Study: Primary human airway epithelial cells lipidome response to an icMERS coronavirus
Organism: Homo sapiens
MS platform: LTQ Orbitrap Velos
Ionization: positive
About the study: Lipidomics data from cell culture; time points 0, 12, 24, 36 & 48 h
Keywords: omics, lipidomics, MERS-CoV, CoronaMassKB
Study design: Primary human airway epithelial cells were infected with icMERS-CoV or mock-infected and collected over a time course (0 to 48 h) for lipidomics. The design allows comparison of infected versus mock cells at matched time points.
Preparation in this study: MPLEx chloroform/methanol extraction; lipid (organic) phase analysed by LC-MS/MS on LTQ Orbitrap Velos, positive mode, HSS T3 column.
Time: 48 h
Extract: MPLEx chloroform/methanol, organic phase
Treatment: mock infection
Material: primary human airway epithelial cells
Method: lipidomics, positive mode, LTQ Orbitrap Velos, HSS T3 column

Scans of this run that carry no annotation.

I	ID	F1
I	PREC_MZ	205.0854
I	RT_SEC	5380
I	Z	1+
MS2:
104.1330, 121 / 146.1108, 65 / 147.0433, 173
149.1701, 582 / 161.1333, 127 / 161.9454, 70
163.0625, 999 / 164.0886, 140 / 177.2032, 53
187.1849, 233 / 188.0571, 162

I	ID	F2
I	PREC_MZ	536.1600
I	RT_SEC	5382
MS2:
149.0445, 377 / 167.0551, 153 / 221.0839, 99
223.0629, 98 / 281.0504, 539 / 299.0609, 966
302.9080, 89 / 320.9187, 180 / 322.9140, 96
344.9759, 138 / 358.8428, 91 / 359.0275, 149
415.0356, 533 / 417.8560, 543 / 434.8585, 98
451.8615, 125 / 476.7575, 146 / 476.8690, 999

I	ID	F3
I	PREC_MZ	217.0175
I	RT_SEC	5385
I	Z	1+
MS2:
155.1110, 108 / 157.1056, 999 / 158.0716, 98
159.0845, 55 / 173.1216, 122 / 175.0103, 69
175.9876, 399 / 189.1524, 44 / 199.1413, 241
200.2130, 107

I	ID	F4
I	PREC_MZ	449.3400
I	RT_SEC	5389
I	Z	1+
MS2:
291.2509, 330 / 308.9627, 256 / 337.3667, 124
363.8554, 214 / 365.0410, 252 / 367.2118, 112
389.2541, 598 / 390.2511, 144 / 391.2747, 272
392.1801, 147 / 403.4761, 91 / 405.3376, 173
406.3799, 102 / 413.7039, 102 / 421.3711, 117
431.4238, 999 / 432.3443, 349 / 433.2770, 196

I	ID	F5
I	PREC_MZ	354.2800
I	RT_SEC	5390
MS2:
103.0881, 999 / 118.0870, 524 / 175.0902, 675
336.2638, 74 / 337.2286, 346

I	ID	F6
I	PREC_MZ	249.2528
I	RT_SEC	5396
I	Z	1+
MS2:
118.1225, 366 / 132.1381, 999

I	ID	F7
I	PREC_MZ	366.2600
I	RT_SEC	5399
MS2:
237.0237, 234 / 262.2469, 154 / 268.2796, 217
277.0577, 110 / 281.0489, 452 / 281.9222, 161
284.2137, 266 / 292.1897, 103 / 306.1142, 731
306.9874, 169 / 309.2082, 369 / 320.2848, 178
322.1180, 116 / 324.2689, 270 / 331.1797, 126
338.3377, 160 / 347.8226, 280 / 349.2761, 999

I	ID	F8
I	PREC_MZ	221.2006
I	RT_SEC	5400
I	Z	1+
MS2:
122.1596, 97 / 124.1162, 408 / 136.0938, 173
138.1394, 751 / 139.1849, 42 / 149.1812, 50
151.1496, 104 / 161.1346, 166 / 162.0848, 46
163.1620, 59 / 164.1765, 999 / 165.1585, 116
203.1416, 376 / 204.0224, 134

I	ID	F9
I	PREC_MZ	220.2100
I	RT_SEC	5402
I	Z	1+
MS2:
98.0501, 48 / 120.0601, 49 / 150.1146, 113
158.9682, 77 / 160.0502, 228 / 161.0989, 166
162.1908, 158 / 163.0812, 128 / 164.1123, 590
177.1427, 77 / 178.9847, 122 / 179.9691, 172
185.1806, 158 / 192.2288, 135 / 202.1802, 999
203.1533, 373

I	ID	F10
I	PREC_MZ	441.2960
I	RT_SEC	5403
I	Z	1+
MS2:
184.9833, 245 / 213.0744, 122 / 269.2659, 140
283.2048, 137 / 311.1246, 106 / 315.1205, 362
348.8754, 113 / 356.0666, 270 / 357.2312, 555
367.2600, 175 / 381.3366, 578 / 382.1814, 107
383.2887, 117 / 398.1720, 109 / 399.3521, 237
423.4068, 999 / 424.2539, 472 / 432.9488, 124

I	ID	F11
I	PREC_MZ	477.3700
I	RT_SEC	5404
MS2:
279.1305, 66 / 307.3315, 90 / 374.0583, 104
387.1437, 60 / 392.2938, 64 / 393.0027, 193
417.2191, 243 / 418.2751, 159 / 419.3456, 270
420.2717, 211 / 421.3909, 103 / 433.2624, 181
436.3596, 78 / 439.1015, 59 / 442.4833, 69
459.4074, 999 / 460.3871, 825 / 468.7234, 118
